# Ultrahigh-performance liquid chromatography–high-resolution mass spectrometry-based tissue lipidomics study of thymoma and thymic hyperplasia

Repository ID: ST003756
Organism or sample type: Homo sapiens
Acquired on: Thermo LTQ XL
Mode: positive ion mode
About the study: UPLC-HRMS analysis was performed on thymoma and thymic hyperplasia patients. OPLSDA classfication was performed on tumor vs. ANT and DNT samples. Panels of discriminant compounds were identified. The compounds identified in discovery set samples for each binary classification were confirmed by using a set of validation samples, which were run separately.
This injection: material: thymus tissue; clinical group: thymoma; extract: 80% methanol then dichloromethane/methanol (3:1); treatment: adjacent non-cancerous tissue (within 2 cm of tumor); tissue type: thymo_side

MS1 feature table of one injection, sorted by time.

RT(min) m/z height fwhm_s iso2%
2.97 466.306 7.6e3 12 -
2.97 675.574 6.5e3 12 -
2.97 338.313 5.7e3 11 -
2.97 675.787 5.1e3 9 -
2.97 676.810 3.8e3 10 -
2.97 522.296 3.7e3 12 -
2.97 198.733 3.6e3 19 -
2.97 675.423 3.4e3 9 -
2.97 166.086 3.3e3 4 -
2.99 588.288 1.5e4 19 -
2.99 500.423 1.0e4 17 -
2.99 339.356 5.3e3 11 -
2.99 676.802 4.7e3 8 -
2.99 338.383 4.7e3 11 -
2.99 312.325 4.5e3 14 -
2.99 338.299 4.3e3 10 -
2.99 338.288 3.8e3 14 -
2.99 355.380 3.3e3 8 -
3.01 121.122 6.4e4 20 -
3.01 528.417 1.1e4 14 -
3.01 273.493 8.2e3 13 -
3.01 552.481 7.6e3 10 -
3.01 502.313 4.8e3 20 -
3.01 454.308 4.5e3 16 -
3.01 610.269 4.4e3 15 -
3.02 514.366 3.7e4 16 -
3.02 196.840 8.0e3 12 -
3.02 560.293 6.3e3 16 -
3.02 722.266 3.4e3 9 -
3.08 125.985 1.2e4 37 -
3.08 508.455 1.1e4 9 -
3.09 111.091 6.9e4 27 -
3.09 484.459 8.5e3 9 -
3.09 486.486 2.9e3 6 -
3.11 132.101 6.5e4 10 -
3.13 186.043 2.6e4 73 -
3.15 167.012 3.4e4 63 -
3.17 121.122 4.5e4 12 -
3.19 642.433 4.3e3 9 -
3.21 111.091 7.3e4 9 -
3.21 427.424 1.5e4 8 -
3.21 159.149 6.6e3 66 -
3.23 145.169 5.9e4 19 -
3.23 350.340 8.5e3 8 -
3.23 464.429 6.1e3 8 -
3.25 424.331 5.9e3 11 -
3.25 196.842 4.7e3 8 -
3.25 580.511 4.3e3 7 -
3.25 146.980 3.6e3 11 -
3.27 132.101 6.6e4 12 -
3.27 670.465 1.2e4 14 -
3.27 129.101 2.9e3 85 -
3.29 130.158 2.8e4 84 -
3.29 472.449 2.1e4 7 -
3.29 468.475 1.5e4 11 -
3.29 218.060 3.4e3 57 -
3.31 112.075 5.7e3 84 -
3.31 196.838 5.0e3 8 -
3.33 698.497 3.1e4 8 8
3.33 240.180 8.2e3 66 -
3.35 121.122 4.7e4 10 -
3.35 110.059 1.4e4 86 -
3.37 536.501 6.7e3 12 -
3.39 448.433 3.5e3 10 -
3.41 660.422 6.8e3 33 -
3.41 420.402 4.8e3 10 -
3.43 460.267 1.7e4 57 -
3.43 434.373 8.7e3 12 -
3.43 196.840 4.5e3 11 -
3.43 415.355 3.0e3 8 -
3.45 168.122 9.0e3 82 -
3.47 151.096 8.8e3 76 -
3.47 139.049 4.5e3 15 -
3.51 778.574 3.1e4 10 14
3.51 600.553 7.6e3 11 -
3.51 461.270 3.2e3 82 -
3.53 111.091 7.2e4 8 -
3.53 139.122 3.7e4 174 -
3.53 750.541 4.7e3 11 -
3.53 125.070 4.7e3 20 -
3.53 531.348 4.7e3 69 -
3.54 156.149 5.6e3 73 -
3.56 143.154 1.8e4 74 -
3.56 184.073 3.3e3 40 -
3.56 133.104 3.1e3 33 -
3.58 462.391 4.9e3 10 -
3.58 123.091 4.9e3 62 -
3.60 121.122 4.3e4 12 -
3.60 109.075 6.5e3 65 -
3.60 612.160 5.8e3 14 29
3.60 652.511 4.6e3 9 -
3.60 508.434 3.6e3 11 -
3.60 661.426 3.4e3 36 -
3.62 145.169 5.7e4 5 -
3.64 182.165 1.0e4 67 -
3.64 114.110 5.5e3 66 -
3.66 116.106 2.0e4 85 -
3.66 536.486 4.1e3 10 -
3.68 111.091 7.0e4 17 -
3.68 498.486 4.1e4 10 4
